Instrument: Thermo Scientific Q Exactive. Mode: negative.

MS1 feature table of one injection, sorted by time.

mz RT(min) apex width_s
252.942 1.04 1.2e5 9
198.954 1.07 4.8e5 14
197.958 1.07 1.3e5 13
344.975 1.07 6.1e4 12
242.961 1.07 5.0e4 9
302.928 1.08 8.1e4 12
276.978 1.08 5.8e4 26
258.975 1.10 9.8e4 13
380.905 1.10 7.2e4 16
199.954 1.10 4.5e4 13
241.001 1.11 8.0e4 13
276.932 1.18 1.9e5 18
330.919 1.18 6.9e4 25
379.909 1.18 4.3e4 16
300.968 1.19 1.4e5 53
222.991 1.19 6.1e4 55
115.940 1.19 4.8e4 14
336.898 1.21 1.4e5 52
258.921 1.21 1.0e5 54
312.908 1.21 9.6e4 25
118.918 1.21 6.3e4 33
275.935 1.21 4.4e4 18
146.966 1.23 3.7e5 3
124.984 1.23 2.7e5 3
356.171 1.23 1.6e5 53
339.927 1.23 1.5e5 4
183.037 1.23 1.2e5 3
303.997 1.23 4.7e4 5
122.033 1.24 3.0e5 47
169.087 1.24 1.2e5 16
103.015 1.24 6.9e4 3
72.993 1.24 6.4e4 15
239.060 1.24 6.2e4 23
357.938 1.24 5.8e4 4
125.097 1.24 5.3e4 18
167.065 1.25 1.5e5 16
151.040 1.25 9.5e4 19
128.035 1.25 6.2e4 24
137.035 1.25 5.5e4 20
121.072 1.25 5.5e4 12
